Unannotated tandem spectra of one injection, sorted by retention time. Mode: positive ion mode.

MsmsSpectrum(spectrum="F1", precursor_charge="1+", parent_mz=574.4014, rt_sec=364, ions=[
    (557.4166, 100),
    (556.4796, 58),
    (555.5955, 28),
    (539.3282, 89),
    (537.5275, 11),
    (523.3353, 10),
    (511.4462, 11),
    (497.3250, 15),
    (444.3767, 19),
    (443.4081, 13),
    (401.3543, 19),
    (383.4605, 13),
    (369.3275, 11),
    (314.2847, 10),
    (311.1910, 11),
    (293.1942, 9),
    (255.1670, 11),
    (123.1626, 20)
])

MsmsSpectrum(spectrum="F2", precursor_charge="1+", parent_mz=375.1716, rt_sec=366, ions=[
    (375.1729, 63),
    (320.1139, 6),
    (319.1099, 100),
    (264.0507, 2),
    (263.0473, 52)
])

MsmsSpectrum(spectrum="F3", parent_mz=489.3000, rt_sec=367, ions=[
    (472.4035, 6),
    (471.3114, 6),
    (433.2651, 100),
    (432.2744, 25),
    (431.5071, 6),
    (377.1844, 12),
    (376.2246, 9),
    (375.2353, 3)
])

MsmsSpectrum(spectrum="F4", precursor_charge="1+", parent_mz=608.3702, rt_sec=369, ions=[
    (591.5888, 100),
    (590.6650, 52),
    (589.5808, 33),
    (573.4379, 25),
    (563.5801, 14),
    (562.5334, 12),
    (561.5261, 11),
    (555.4435, 11),
    (550.5134, 19),
    (549.3920, 13),
    (548.3957, 21),
    (547.5131, 21),
    (545.6597, 22),
    (533.4742, 17),
    (519.5339, 16),
    (478.4169, 16),
    (435.2839, 15),
    (248.2822, 14)
])

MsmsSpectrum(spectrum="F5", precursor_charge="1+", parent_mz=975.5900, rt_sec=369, ions=[
    (531.3431, 2),
    (489.3386, 56),
    (488.3694, 100),
    (487.3961, 63),
    (486.3933, 2),
    (433.2841, 18),
    (432.2673, 41),
    (431.2613, 30),
    (377.1749, 20),
    (376.2205, 52),
    (375.1909, 54),
    (321.1508, 4),
    (320.1227, 8),
    (319.1238, 13),
    (264.0202, 4),
    (263.0546, 6)
])

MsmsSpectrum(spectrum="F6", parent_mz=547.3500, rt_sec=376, ions=[
    (530.4556, 58),
    (529.4634, 100),
    (528.5951, 17),
    (512.4278, 11),
    (511.4928, 9),
    (503.3921, 10),
    (501.5072, 7),
    (489.4295, 7),
    (488.4892, 7),
    (487.3799, 16),
    (485.5033, 7),
    (473.3949, 7),
    (459.3994, 14),
    (417.3459, 13),
    (416.2664, 5),
    (403.2407, 5),
    (349.3951, 5),
    (269.0777, 4)
])

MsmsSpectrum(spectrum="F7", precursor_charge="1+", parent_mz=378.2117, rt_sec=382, ions=[
    (361.2661, 35),
    (360.2601, 100),
    (359.2948, 28),
    (343.2938, 25),
    (318.2086, 20),
    (289.2923, 18),
    (263.2971, 15),
    (248.1587, 26),
    (159.0848, 14),
    (157.1218, 40),
    (142.1271, 22),
    (141.1223, 26),
    (137.1135, 26),
    (123.1383, 25),
    (113.0616, 21),
    (111.0861, 19),
    (99.0727, 58),
    (97.1261, 35)
])

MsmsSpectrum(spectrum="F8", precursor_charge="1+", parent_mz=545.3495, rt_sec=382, ions=[
    (528.3809, 34),
    (527.3931, 100),
    (526.5339, 21),
    (510.3254, 14),
    (509.4963, 15),
    (499.4011, 7),
    (487.3474, 12),
    (485.3482, 11),
    (483.4020, 7),
    (481.3379, 11),
    (457.3204, 6),
    (445.5342, 7),
    (415.4347, 11),
    (413.2194, 8),
    (342.7936, 8),
    (313.1114, 7),
    (237.1578, 6),
    (211.1749, 6)
])

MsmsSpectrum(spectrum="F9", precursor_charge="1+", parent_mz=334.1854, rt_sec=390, ions=[
    (317.2588, 100),
    (316.2671, 90),
    (283.2231, 9),
    (276.1922, 12),
    (274.2486, 16),
    (243.1675, 12),
    (204.1714, 10),
    (171.2125, 31),
    (169.0899, 35),
    (167.1517, 28),
    (157.0687, 16),
    (141.1811, 18),
    (139.1732, 11),
    (135.1711, 10),
    (123.1226, 28),
    (115.0950, 27),
    (109.1253, 21),
    (99.1362, 26)
])

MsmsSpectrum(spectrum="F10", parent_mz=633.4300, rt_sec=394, ions=[
    (616.5026, 100),
    (615.6381, 11),
    (573.4634, 70),
    (503.3631, 3)
])

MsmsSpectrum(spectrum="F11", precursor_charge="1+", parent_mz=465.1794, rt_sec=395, ions=[
    (447.3613, 24),
    (446.4308, 8),
    (433.1871, 100),
    (429.4069, 4),
    (419.4622, 4),
    (409.1526, 21),
    (407.3532, 2),
    (405.3017, 5),
    (403.3833, 3),
    (401.3538, 2),
    (387.2335, 67),
    (377.2205, 6),
    (331.1885, 5)
])

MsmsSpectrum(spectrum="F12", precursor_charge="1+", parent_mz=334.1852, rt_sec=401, ions=[
    (317.1653, 84),
    (316.2341, 100),
    (306.3722, 18),
    (299.2486, 16),
    (288.2408, 13),
    (213.2055, 13),
    (204.1752, 16),
    (171.1232, 28),
    (169.1487, 27),
    (167.1475, 16),
    (149.0965, 15),
    (123.1501, 20),
    (115.1056, 23),
    (113.0872, 20),
    (111.0459, 17),
    (109.1184, 19),
    (99.1255, 19),
    (97.0571, 24)
])

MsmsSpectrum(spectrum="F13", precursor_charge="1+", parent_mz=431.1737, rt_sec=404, ions=[
    (431.1782, 19),
    (414.3239, 4),
    (413.3044, 15),
    (395.4484, 3),
    (375.1103, 98),
    (353.2413, 7),
    (335.1444, 100),
    (318.9819, 15),
    (279.1013, 21),
    (271.2234, 37),
    (243.1580, 8),
    (241.1484, 13),
    (223.0802, 6),
    (215.1524, 15),
    (213.1375, 3),
    (201.1511, 2),
    (159.1452, 5)
])

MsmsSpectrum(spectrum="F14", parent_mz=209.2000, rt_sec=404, ions=[
    (191.0859, 92),
    (182.2303, 5),
    (167.0536, 45),
    (163.1852, 3),
    (153.1807, 3),
    (151.0629, 5),
    (149.0326, 100),
    (139.1737, 3),
    (121.1189, 3),
    (113.1099, 3)
])

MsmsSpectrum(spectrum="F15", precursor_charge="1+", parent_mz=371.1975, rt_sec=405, ions=[
    (355.1498, 12),
    (354.2571, 17),
    (353.2574, 100),
    (329.2663, 9),
    (327.0999, 10),
    (325.2208, 26),
    (313.2288, 11),
    (311.3088, 18),
    (307.2841, 10),
    (283.0739, 13),
    (268.2198, 33),
    (255.1194, 11),
    (227.1307, 10),
    (215.1187, 75),
    (211.1647, 12),
    (177.1320, 12),
    (165.1236, 11),
    (159.0069, 46)
])

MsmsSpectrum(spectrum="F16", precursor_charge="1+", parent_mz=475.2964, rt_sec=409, ions=[
    (459.2906, 100),
    (458.4327, 38),
    (457.3581, 40),
    (441.2729, 18),
    (440.4084, 6),
    (439.5379, 9),
    (420.2854, 53),
    (419.2858, 19),
    (417.2846, 7),
    (416.3622, 5),
    (399.3111, 6),
    (364.2289, 8),
    (346.3093, 15),
    (157.0930, 14),
    (125.1563, 5),
    (123.0679, 17),
    (113.1200, 9),
    (111.0839, 6)
])

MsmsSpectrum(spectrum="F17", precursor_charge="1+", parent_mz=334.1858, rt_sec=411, ions=[
    (214.2429, 2),
    (213.2408, 36),
    (212.2374, 23),
    (121.0922, 3),
    (120.0888, 65),
    (119.0855, 100)
])

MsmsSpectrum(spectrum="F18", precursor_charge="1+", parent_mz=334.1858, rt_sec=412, ions=[
    (317.1827, 11),
    (316.2896, 13),
    (299.1855, 2),
    (298.3740, 2),
    (222.1132, 2),
    (213.2357, 100),
    (212.2696, 56),
    (171.1591, 5),
    (169.0990, 2),
    (164.1708, 2),
    (121.1255, 4),
    (120.0857, 34),
    (119.0726, 58),
    (117.1486, 3),
    (115.1262, 3),
    (101.1351, 3),
    (99.1045, 2),
    (97.0899, 2)
])

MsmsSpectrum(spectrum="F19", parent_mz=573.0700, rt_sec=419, ions=[
    (564.0952, 11),
    (556.4600, 14),
    (555.3851, 100),
    (554.3765, 28),
    (537.3748, 21),
    (517.0773, 21),
    (515.3675, 8),
    (513.2894, 15),
    (499.3139, 7),
    (497.3720, 8),
    (485.3704, 10),
    (459.2146, 7),
    (443.3398, 12),
    (442.3568, 7),
    (441.2042, 9),
    (383.1867, 12),
    (327.2305, 10),
    (283.2188, 8)
])

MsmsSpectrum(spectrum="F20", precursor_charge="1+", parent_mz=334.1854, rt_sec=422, ions=[
    (317.2636, 100),
    (315.2994, 23),
    (299.2005, 21),
    (276.2475, 15),
    (274.3291, 25),
    (257.1517, 15),
    (212.2174, 19),
    (171.1688, 22),
    (169.1769, 34),
    (157.0695, 15),
    (149.1128, 17),
    (136.1600, 18),
    (120.0843, 27),
    (119.0692, 31),
    (113.1350, 21),
    (111.1272, 21),
    (101.0898, 21),
    (97.1172, 28)
])

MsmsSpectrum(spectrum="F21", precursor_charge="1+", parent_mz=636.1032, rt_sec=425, ions=[
    (619.0113, 100),
    (617.5966, 11),
    (590.5784, 2),
    (589.5797, 3),
    (578.4969, 3),
    (577.5237, 3),
    (576.5633, 4),
    (575.5564, 4),
    (573.6312, 3),
    (505.4957, 2)
])

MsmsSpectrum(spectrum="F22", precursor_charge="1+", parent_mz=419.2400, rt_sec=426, ions=[
    (402.2447, 14),
    (401.3296, 100),
    (400.3237, 11),
    (383.3075, 16),
    (377.2966, 4),
    (375.1971, 4),
    (373.3511, 9),
    (363.2084, 86),
    (361.2622, 8),
    (359.2910, 11),
    (357.3359, 7),
    (331.3146, 16),
    (317.2436, 5),
    (307.2625, 4),
    (293.1844, 5),
    (249.2005, 4),
    (123.1234, 12),
    (109.1449, 4)
])

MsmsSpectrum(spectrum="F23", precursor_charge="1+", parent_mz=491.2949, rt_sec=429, ions=[
    (484.0269, 9),
    (475.3029, 45),
    (474.4174, 100),
    (473.4471, 97),
    (457.3621, 17),
    (456.3790, 11),
    (455.3747, 12),
    (434.3235, 10),
    (433.2663, 9),
    (432.3648, 25),
    (431.3710, 9),
    (429.2706, 19),
    (404.4360, 13),
    (403.4274, 34),
    (362.3328, 31),
    (157.1302, 9),
    (123.0374, 13),
    (113.0394, 10)
])

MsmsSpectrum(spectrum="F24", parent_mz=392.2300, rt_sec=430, ions=[
    (375.2103, 69),
    (374.3562, 100),
    (373.4617, 42),
    (357.2396, 22),
    (356.3199, 11),
    (334.2500, 11),
    (332.3768, 13),
    (329.1489, 17),
    (280.2548, 16),
    (262.2616, 10),
    (191.1732, 8),
    (157.0671, 16),
    (150.1550, 7),
    (149.0438, 13),
    (123.1163, 11),
    (113.1310, 21),
    (109.1042, 11),
    (97.1159, 13)
])

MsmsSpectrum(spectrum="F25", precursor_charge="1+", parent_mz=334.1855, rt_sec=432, ions=[
    (215.2567, 4),
    (213.2408, 27),
    (212.2373, 17),
    (120.0888, 63),
    (119.0855, 100)
])

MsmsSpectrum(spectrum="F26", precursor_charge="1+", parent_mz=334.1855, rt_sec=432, ions=[
    (317.2263, 10),
    (316.2256, 9),
    (274.2770, 3),
    (215.2678, 29),
    (212.2607, 71),
    (120.1097, 78),
    (119.1022, 100)
])

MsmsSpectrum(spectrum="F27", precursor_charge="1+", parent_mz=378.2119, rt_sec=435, ions=[
    (361.2751, 63),
    (360.3190, 100),
    (359.3665, 48),
    (320.2748, 20),
    (318.1554, 26),
    (289.3218, 20),
    (248.1870, 31),
    (157.1856, 31),
    (141.1187, 18),
    (139.0895, 17),
    (137.1643, 20),
    (122.9790, 32),
    (115.1039, 34),
    (113.1264, 35),
    (109.1411, 25),
    (99.0630, 46),
    (97.0921, 44),
    (95.1085, 25)
])

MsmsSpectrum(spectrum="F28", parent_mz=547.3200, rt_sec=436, ions=[
    (530.3673, 38),
    (529.4209, 100),
    (528.4597, 20),
    (512.3506, 7),
    (511.4182, 9),
    (502.8879, 4),
    (501.4819, 6),
    (489.2881, 8),
    (487.2682, 16),
    (485.5452, 8),
    (459.2005, 15),
    (447.3067, 4),
    (443.3006, 4),
    (434.9645, 3),
    (417.2455, 13),
    (415.1737, 4),
    (361.3076, 4),
    (184.1387, 11)
])

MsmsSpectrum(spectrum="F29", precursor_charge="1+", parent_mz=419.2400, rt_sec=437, ions=[
    (419.2430, 14),
    (402.2275, 19),
    (401.3301, 100),
    (400.6842, 18),
    (391.1988, 6),
    (384.2800, 7),
    (383.3004, 11),
    (377.3886, 6),
    (375.3727, 8),
    (373.4006, 14),
    (363.1894, 77),
    (361.3364, 15),
    (360.6649, 5),
    (359.2720, 15),
    (357.2277, 7),
    (331.3775, 25),
    (307.2216, 7),
    (123.1531, 9)
])

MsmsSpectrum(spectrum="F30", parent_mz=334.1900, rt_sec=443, ions=[
    (316.1916, 3),
    (215.2568, 4),
    (213.2408, 26),
    (212.2374, 17),
    (121.0921, 4),
    (120.0888, 70),
    (119.0855, 100)
])

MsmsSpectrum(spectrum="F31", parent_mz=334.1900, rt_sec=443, ions=[
    (317.8723, 9),
    (317.2034, 100),
    (316.2752, 100),
    (306.2150, 10),
    (299.1205, 11),
    (276.2038, 9),
    (241.1527, 11),
    (215.2712, 20),
    (214.2740, 33),
    (212.2529, 90),
    (169.0799, 41),
    (155.1972, 10),
    (149.1426, 9),
    (124.9652, 13),
    (120.1295, 88),
    (113.1122, 17),
    (101.0938, 35),
    (99.0737, 13)
])

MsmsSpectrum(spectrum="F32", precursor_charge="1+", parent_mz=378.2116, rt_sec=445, ions=[
    (361.2235, 61),
    (360.3350, 100),
    (359.3729, 35),
    (343.2452, 16),
    (320.3782, 9),
    (318.1248, 19),
    (289.3313, 24),
    (248.2009, 28),
    (195.1220, 17),
    (157.1372, 27),
    (142.1516, 11),
    (141.1780, 11),
    (115.1310, 32),
    (111.1441, 28),
    (101.0343, 29),
    (99.0602, 36),
    (95.0814, 17),
    (93.0767, 8)
])

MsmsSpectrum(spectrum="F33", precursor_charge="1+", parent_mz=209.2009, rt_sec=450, ions=[
    (191.1028, 92),
    (190.2043, 3),
    (167.0483, 52),
    (163.1701, 5),
    (153.1622, 3),
    (151.1974, 4),
    (148.9981, 100),
    (135.1351, 3),
    (121.1501, 3),
    (113.1482, 3)
])

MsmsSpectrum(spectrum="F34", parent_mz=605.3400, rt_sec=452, ions=[
    (588.5626, 14),
    (587.4991, 100),
    (586.6326, 28),
    (570.5086, 8),
    (569.6164, 12),
    (561.4796, 8),
    (559.5733, 13),
    (549.2882, 11),
    (547.5095, 11),
    (545.4193, 25),
    (543.5375, 16),
    (531.3405, 9),
    (517.5039, 17),
    (503.4779, 7),
    (475.2983, 29),
    (433.3870, 8),
    (431.4019, 8),
    (403.3553, 7)
])

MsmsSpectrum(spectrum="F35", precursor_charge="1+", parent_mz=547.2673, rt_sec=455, ions=[
    (530.4130, 31),
    (529.4049, 100),
    (528.4373, 23),
    (511.5265, 10),
    (503.4419, 3),
    (501.5352, 4),
    (491.3954, 4),
    (489.3266, 6),
    (487.3284, 13),
    (485.3431, 6),
    (473.3556, 4),
    (471.4734, 5),
    (459.4131, 10),
    (445.2131, 5),
    (417.3044, 9),
    (415.3134, 4),
    (311.3356, 5),
    (184.1271, 10)
])

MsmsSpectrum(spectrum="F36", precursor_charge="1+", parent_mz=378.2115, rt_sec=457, ions=[
    (322.0322, 100),
    (321.0293, 39),
    (279.0559, 4),
    (242.0660, 8),
    (221.2570, 2),
    (176.0188, 5),
    (175.0154, 7),
    (166.0356, 4),
    (165.0312, 11),
    (153.1242, 2),
    (151.9229, 3),
    (148.0241, 22),
    (147.0207, 50),
    (142.0992, 2),
    (118.0126, 3),
    (117.0094, 4),
    (99.0440, 6),
    (97.0649, 4)
])

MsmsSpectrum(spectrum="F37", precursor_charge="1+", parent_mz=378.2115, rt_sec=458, ions=[
    (361.2658, 17),
    (360.2903, 26),
    (359.3171, 9),
    (343.3542, 7),
    (322.0701, 100),
    (321.0698, 33),
    (248.2305, 11),
    (157.1413, 8),
    (148.1299, 4),
    (147.0604, 5),
    (141.1012, 7),
    (123.0976, 7),
    (115.0793, 7),
    (113.1275, 7),
    (111.1318, 7),
    (99.0492, 12),
    (97.1335, 9),
    (95.0767, 7)
])

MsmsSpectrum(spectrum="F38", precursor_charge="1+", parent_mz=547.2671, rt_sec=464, ions=[
    (528.3466, 6),
    (472.0108, 4),
    (464.2960, 6),
    (459.3850, 5),
    (323.7920, 4),
    (319.2589, 4),
    (291.2338, 5),
    (233.8085, 4),
    (185.0777, 13),
    (184.0736, 100),
    (133.0867, 7),
    (123.0816, 5),
    (123.0424, 5),
    (113.0608, 4),
    (105.1105, 4),
    (104.1068, 40),
    (95.0860, 5),
    (92.0370, 4)
])

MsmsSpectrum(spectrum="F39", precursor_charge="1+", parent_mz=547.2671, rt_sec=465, ions=[
    (530.4238, 27),
    (529.4153, 100),
    (528.4509, 44),
    (511.4439, 7),
    (503.3771, 3),
    (501.4883, 6),
    (491.2392, 11),
    (489.4219, 8),
    (487.3579, 9),
    (485.5861, 5),
    (471.3655, 4),
    (459.5159, 7),
    (417.3034, 8),
    (416.4081, 4),
    (361.1439, 4),
    (311.3342, 5),
    (184.1299, 11),
    (165.0991, 3)
])

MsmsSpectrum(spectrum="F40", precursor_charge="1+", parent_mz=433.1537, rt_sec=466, ions=[
    (416.3268, 4),
    (415.1448, 15),
    (377.0556, 100),
    (335.1321, 81),
    (321.0139, 29),
    (279.1083, 31),
    (271.2032, 8),
    (245.0689, 8),
    (227.0163, 3),
    (223.0592, 7),
    (215.1488, 10),
    (205.2182, 2),
    (159.0960, 3)
])

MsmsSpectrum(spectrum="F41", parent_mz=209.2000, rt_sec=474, ions=[
    (191.7751, 2),
    (191.0069, 100),
    (173.1659, 2),
    (167.0175, 48),
    (163.1981, 6),
    (153.1266, 3),
    (149.0287, 91),
    (139.1518, 5),
    (135.1606, 4),
    (113.1470, 4)
])

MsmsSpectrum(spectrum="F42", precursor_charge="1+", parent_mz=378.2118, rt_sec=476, ions=[
    (361.2641, 73),
    (360.3281, 100),
    (359.4109, 35),
    (343.2045, 25),
    (342.3374, 16),
    (318.2951, 18),
    (315.2714, 19),
    (279.9912, 10),
    (262.2247, 11),
    (248.2132, 42),
    (177.1211, 10),
    (171.2149, 14),
    (157.0710, 39),
    (155.1849, 12),
    (141.1301, 18),
    (123.0896, 43),
    (99.1257, 80),
    (97.1206, 42)
])

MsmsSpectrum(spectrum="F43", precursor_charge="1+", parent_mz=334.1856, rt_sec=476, ions=[
    (317.1777, 90),
    (316.1457, 100),
    (299.2454, 34),
    (274.2540, 24),
    (259.2849, 17),
    (171.1662, 20),
    (169.1156, 23),
    (167.1098, 14),
    (157.1910, 31),
    (141.1785, 14),
    (138.9531, 15),
    (125.0560, 16),
    (123.1286, 42),
    (115.1074, 25),
    (113.1044, 20),
    (101.1135, 42),
    (99.1038, 18),
    (97.0830, 20)
])

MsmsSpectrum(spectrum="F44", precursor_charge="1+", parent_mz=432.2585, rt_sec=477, ions=[
    (415.9389, 4),
    (415.2893, 100),
    (413.3648, 10),
    (397.2751, 13),
    (381.3474, 6),
    (355.1829, 5),
    (341.2289, 2),
    (302.2769, 7),
    (285.2265, 4),
    (171.1151, 4),
    (169.1485, 3),
    (167.2101, 4),
    (157.0889, 4),
    (137.1031, 2),
    (127.1474, 3),
    (123.1315, 7),
    (113.0793, 7),
    (111.1460, 4)
])

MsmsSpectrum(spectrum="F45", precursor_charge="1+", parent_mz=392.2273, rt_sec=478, ions=[
    (375.2386, 64),
    (374.3524, 100),
    (373.3794, 53),
    (357.2086, 18),
    (356.3051, 13),
    (334.3168, 11),
    (280.1878, 25),
    (279.1793, 22),
    (262.2617, 13),
    (181.0644, 15),
    (167.0399, 16),
    (157.1381, 19),
    (149.1206, 18),
    (137.1607, 12),
    (123.1608, 15),
    (113.0948, 22),
    (109.1455, 11),
    (99.0921, 22)
])

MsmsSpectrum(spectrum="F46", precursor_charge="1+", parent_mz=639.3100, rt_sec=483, ions=[
    (639.3119, 15),
    (583.2487, 100),
    (582.2458, 53),
    (581.2436, 5),
    (527.1863, 32),
    (526.1839, 26),
    (525.1804, 5),
    (471.1233, 3),
    (470.1213, 3),
    (395.0913, 8),
    (394.0896, 11),
    (393.0864, 8),
    (339.0289, 2),
    (338.0273, 4),
    (337.0240, 5)
])

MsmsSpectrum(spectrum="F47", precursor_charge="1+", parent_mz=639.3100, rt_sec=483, ions=[
    (583.3473, 75),
    (582.4239, 100),
    (581.4460, 13),
    (527.3766, 3),
    (526.2769, 4)
])

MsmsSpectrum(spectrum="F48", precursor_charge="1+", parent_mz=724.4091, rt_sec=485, ions=[
    (716.1754, 23),
    (707.5824, 71),
    (706.7215, 52),
    (705.7453, 31),
    (689.5238, 23),
    (671.5741, 16),
    (664.5566, 63),
    (663.6584, 17),
    (661.4263, 20),
    (638.5067, 100),
    (636.5192, 20),
    (594.5222, 28),
    (582.4006, 17),
    (580.4926, 23),
    (551.5317, 18),
    (535.4866, 30),
    (461.4935, 16),
    (364.1857, 30)
])

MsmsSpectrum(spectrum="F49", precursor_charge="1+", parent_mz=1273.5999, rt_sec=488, ions=[
    (637.4237, 100),
    (581.3250, 41),
    (525.2513, 14),
    (469.2278, 3)
])

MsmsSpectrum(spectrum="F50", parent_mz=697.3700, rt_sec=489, ions=[
    (680.5096, 10),
    (679.5247, 43),
    (678.6715, 13),
    (659.3923, 15),
    (638.3991, 11),
    (637.3445, 100),
    (623.5126, 8),
    (609.1567, 8),
    (567.3491, 14),
    (467.3466, 5),
    (441.3728, 6),
    (393.2112, 7),
    (381.2902, 5),
    (379.1223, 5),
    (337.2151, 7),
    (325.2450, 5),
    (309.1561, 5),
    (209.0436, 6)
])

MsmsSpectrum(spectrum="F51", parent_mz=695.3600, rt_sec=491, ions=[
    (682.0910, 35),
    (678.9222, 36),
    (677.6907, 97),
    (676.7365, 57),
    (649.4728, 44),
    (637.6049, 36),
    (635.5395, 48),
    (607.4209, 34),
    (565.4608, 100),
    (521.6708, 39),
    (507.2527, 30),
    (505.4937, 45),
    (491.4437, 29),
    (465.4077, 41),
    (423.4276, 25),
    (419.4505, 26),
    (393.3815, 42),
    (307.1278, 28)
])

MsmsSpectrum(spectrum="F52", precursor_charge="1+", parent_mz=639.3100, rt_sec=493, ions=[
    (639.3112, 15),
    (583.2492, 100),
    (582.2452, 23),
    (527.1863, 31),
    (526.1835, 17),
    (525.1778, 2),
    (471.1216, 3),
    (395.0915, 7),
    (394.0896, 8),
    (393.0871, 4),
    (339.0312, 3),
    (337.0239, 4)
])

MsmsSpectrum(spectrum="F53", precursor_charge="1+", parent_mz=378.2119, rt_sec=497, ions=[
    (363.1258, 14),
    (361.3204, 46),
    (360.3983, 100),
    (359.3550, 37),
    (343.3619, 16),
    (318.3782, 13),
    (248.1172, 36),
    (231.2317, 14),
    (157.1426, 40),
    (141.1196, 23),
    (125.1191, 13),
    (123.0902, 36),
    (115.1258, 50),
    (113.0775, 37),
    (109.1399, 19),
    (101.1152, 36),
    (99.1161, 60),
    (95.1042, 17)
])

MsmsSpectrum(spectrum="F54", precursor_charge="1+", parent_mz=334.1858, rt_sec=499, ions=[
    (317.1852, 100),
    (316.3503, 89),
    (306.3479, 11),
    (299.2269, 25),
    (298.2160, 11),
    (276.2387, 13),
    (204.0753, 12),
    (171.0823, 18),
    (169.0681, 25),
    (167.1606, 14),
    (157.0764, 28),
    (141.1647, 10),
    (123.0585, 15),
    (115.1130, 30),
    (113.1365, 14),
    (109.0702, 14),
    (101.1246, 32),
    (99.1000, 23)
])

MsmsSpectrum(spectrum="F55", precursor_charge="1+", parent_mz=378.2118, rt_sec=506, ions=[
    (361.2081, 63),
    (360.2871, 100),
    (343.4230, 12),
    (319.3684, 12),
    (318.3051, 27),
    (262.0536, 18),
    (248.2751, 22),
    (237.2428, 12),
    (231.2649, 14),
    (157.1754, 41),
    (141.0940, 45),
    (137.1227, 19),
    (123.1592, 35),
    (115.1291, 38),
    (113.0947, 27),
    (101.0577, 19),
    (99.1015, 50),
    (97.0692, 38)
])

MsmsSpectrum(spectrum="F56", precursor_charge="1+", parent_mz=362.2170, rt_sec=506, ions=[
    (345.2958, 100),
    (344.3776, 51),
    (327.3182, 9),
    (304.3194, 5),
    (302.2793, 7),
    (232.2191, 7),
    (211.2600, 5),
    (181.1416, 9),
    (171.1810, 7),
    (157.1537, 16),
    (141.0887, 6),
    (137.1464, 5),
    (123.1308, 13),
    (120.1591, 8),
    (115.0728, 11),
    (111.1167, 8),
    (101.0719, 12),
    (99.0520, 30)
])

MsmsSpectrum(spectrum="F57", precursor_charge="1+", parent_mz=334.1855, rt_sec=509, ions=[
    (317.2502, 100),
    (316.3258, 79),
    (299.2632, 16),
    (257.1521, 8),
    (243.1017, 8),
    (204.1460, 10),
    (171.1270, 15),
    (169.0107, 27),
    (167.1225, 19),
    (157.1399, 26),
    (149.0161, 19),
    (141.1303, 11),
    (127.0142, 11),
    (115.1104, 16),
    (113.1001, 21),
    (111.1272, 14),
    (109.1401, 35),
    (97.1155, 27)
])

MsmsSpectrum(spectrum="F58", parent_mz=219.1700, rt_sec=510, ions=[
    (201.1506, 100),
    (196.0968, 4),
    (191.2209, 19),
    (178.1228, 7),
    (177.2308, 46),
    (175.1133, 12),
    (173.2151, 21),
    (163.1718, 18),
    (159.0008, 60),
    (157.1210, 3),
    (145.1213, 5),
    (137.1832, 12),
    (135.1613, 8),
    (123.1281, 14),
    (118.9874, 2),
    (113.1478, 4),
    (109.1130, 7)
])

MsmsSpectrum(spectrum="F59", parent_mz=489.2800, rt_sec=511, ions=[
    (480.9050, 35),
    (472.3173, 31),
    (471.4018, 100),
    (470.5045, 21),
    (454.3456, 9),
    (445.3440, 9),
    (443.3943, 14),
    (433.2706, 7),
    (431.3631, 11),
    (429.1306, 20),
    (415.2696, 6),
    (401.3511, 26),
    (377.2202, 6),
    (359.2287, 10),
    (333.2999, 6),
    (283.2754, 6),
    (192.9856, 6),
    (123.1506, 8)
])

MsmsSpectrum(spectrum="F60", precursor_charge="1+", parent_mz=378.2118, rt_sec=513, ions=[
    (361.2959, 50),
    (360.3379, 100),
    (359.3373, 32),
    (343.3096, 12),
    (322.3782, 12),
    (318.3052, 20),
    (248.0728, 25),
    (196.1878, 14),
    (195.2179, 16),
    (157.0493, 31),
    (142.1279, 17),
    (141.1725, 44),
    (137.1407, 13),
    (123.1643, 18),
    (115.1235, 38),
    (113.0641, 35),
    (101.1303, 21),
    (99.1096, 40)
])

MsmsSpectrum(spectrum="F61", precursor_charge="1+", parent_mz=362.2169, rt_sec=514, ions=[
    (345.2079, 100),
    (344.2631, 36),
    (334.3534, 7),
    (327.2366, 13),
    (326.3138, 6),
    (311.2132, 6),
    (285.3054, 6),
    (181.1809, 6),
    (157.0721, 17),
    (151.1460, 7),
    (141.1167, 7),
    (137.1481, 12),
    (136.1074, 7),
    (123.1182, 10),
    (115.0523, 10),
    (113.0705, 25),
    (99.0669, 24),
    (97.0535, 18)
])

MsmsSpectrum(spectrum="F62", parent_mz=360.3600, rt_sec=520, ions=[
    (360.3627, 100),
    (242.2846, 2),
    (240.2690, 11),
    (119.0856, 31)
])

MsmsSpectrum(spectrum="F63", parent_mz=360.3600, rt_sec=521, ions=[
    (343.2260, 3),
    (119.0739, 100)
])

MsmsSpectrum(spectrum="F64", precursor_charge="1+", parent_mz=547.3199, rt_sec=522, ions=[
    (530.3687, 35),
    (529.4496, 100),
    (528.5861, 18),
    (512.3348, 9),
    (511.4683, 8),
    (503.4649, 5),
    (501.4919, 4),
    (489.3592, 10),
    (487.4585, 22),
    (485.4984, 11),
    (473.4978, 5),
    (471.3186, 4),
    (459.3069, 14),
    (447.4296, 5),
    (417.3339, 17),
    (403.3052, 5),
    (361.2646, 6),
    (193.0717, 4)
])

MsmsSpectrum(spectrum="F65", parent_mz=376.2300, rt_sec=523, ions=[
    (359.1983, 100),
    (358.2614, 37),
    (357.2705, 11),
    (341.1706, 52),
    (340.0241, 11),
    (325.2211, 7),
    (313.2427, 6),
    (299.2055, 7),
    (261.0575, 6),
    (229.0800, 6),
    (169.1399, 9),
    (157.0666, 55),
    (123.1089, 11),
    (115.1327, 8),
    (113.0655, 12),
    (111.0875, 9),
    (99.0349, 43),
    (97.0600, 17)
])

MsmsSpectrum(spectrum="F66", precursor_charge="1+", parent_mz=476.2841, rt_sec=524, ions=[
    (459.2862, 100),
    (458.5299, 38),
    (457.3763, 22),
    (441.2737, 20),
    (439.4149, 5),
    (420.2509, 30),
    (419.2712, 8),
    (417.3767, 5),
    (416.3003, 5),
    (415.3788, 4),
    (399.2957, 8),
    (346.2250, 10),
    (215.0999, 5),
    (157.1458, 8),
    (139.1448, 5),
    (123.0446, 7),
    (113.0215, 9),
    (99.1361, 4)
])

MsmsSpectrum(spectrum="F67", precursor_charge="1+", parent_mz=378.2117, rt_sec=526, ions=[
    (361.2721, 67),
    (360.4131, 100),
    (359.6533, 60),
    (343.2135, 21),
    (248.1587, 59),
    (231.0168, 14),
    (195.1319, 13),
    (157.1324, 28),
    (142.1809, 23),
    (141.0651, 31),
    (123.1210, 29),
    (115.0070, 50),
    (113.1128, 42),
    (109.1326, 16),
    (101.0914, 21),
    (99.0749, 66),
    (97.1042, 58),
    (95.1198, 15)
])

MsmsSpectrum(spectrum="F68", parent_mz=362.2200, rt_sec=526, ions=[
    (243.2883, 5),
    (241.2723, 31),
    (240.2689, 16),
    (120.0889, 59),
    (119.0856, 100)
])

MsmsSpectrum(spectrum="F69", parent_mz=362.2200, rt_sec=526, ions=[
    (345.2020, 8),
    (344.1461, 7),
    (243.2867, 19),
    (242.2806, 19),
    (241.2808, 100),
    (240.2987, 49),
    (157.1419, 3),
    (121.0670, 2),
    (120.0750, 45),
    (119.0693, 68),
    (97.1323, 2),
    (92.1267, 2)
])

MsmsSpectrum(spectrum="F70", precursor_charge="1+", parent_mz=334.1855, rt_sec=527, ions=[
    (317.1762, 100),
    (316.2805, 69),
    (298.8217, 22),
    (271.0272, 21),
    (204.2179, 15),
    (177.1613, 11),
    (169.2010, 18),
    (164.1656, 13),
    (157.1136, 34),
    (149.1587, 25),
    (141.1248, 21),
    (123.1492, 18),
    (115.1311, 18),
    (113.0997, 19),
    (111.0830, 17),
    (109.0743, 19),
    (101.1296, 37),
    (99.0694, 12)
])

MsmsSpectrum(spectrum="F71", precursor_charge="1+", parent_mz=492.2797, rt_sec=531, ions=[
    (483.2266, 19),
    (475.2915, 46),
    (474.4051, 100),
    (473.4242, 76),
    (457.2309, 16),
    (456.4091, 15),
    (446.3305, 10),
    (445.4509, 11),
    (434.3927, 11),
    (433.3715, 14),
    (432.3181, 19),
    (429.4884, 14),
    (418.3219, 12),
    (403.4478, 13),
    (362.3536, 36),
    (171.1696, 10),
    (123.1279, 15),
    (113.1167, 18)
])

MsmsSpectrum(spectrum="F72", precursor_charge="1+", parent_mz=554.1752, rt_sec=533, ions=[
    (537.3912, 100),
    (536.3787, 46),
    (535.5140, 43),
    (519.4072, 21),
    (517.5055, 13),
    (508.4320, 13),
    (507.4323, 12),
    (495.4356, 21),
    (494.3072, 23),
    (493.3712, 29),
    (491.2689, 11),
    (479.4226, 9),
    (439.2907, 14),
    (407.3534, 10),
    (371.1463, 37),
    (351.4099, 19),
    (323.2189, 14),
    (309.2271, 10)
])

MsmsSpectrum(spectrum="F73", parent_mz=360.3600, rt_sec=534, ions=[
    (360.3626, 100),
    (242.2844, 2),
    (240.2689, 11),
    (119.0856, 34)
])

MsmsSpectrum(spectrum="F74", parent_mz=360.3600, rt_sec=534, ions=[
    (343.2290, 24),
    (342.3317, 7),
    (325.3240, 3),
    (119.0805, 100)
])

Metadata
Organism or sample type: Homo sapiens
Mass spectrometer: LTQ Orbitrap Velos
Material: hepatocarcinoma cell line cells
Method: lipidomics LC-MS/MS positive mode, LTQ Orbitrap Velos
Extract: chloroform/methanol lipid phase (MPLEx)
Time: 24 h
Treatment: mock infection (no virus)
Dataset: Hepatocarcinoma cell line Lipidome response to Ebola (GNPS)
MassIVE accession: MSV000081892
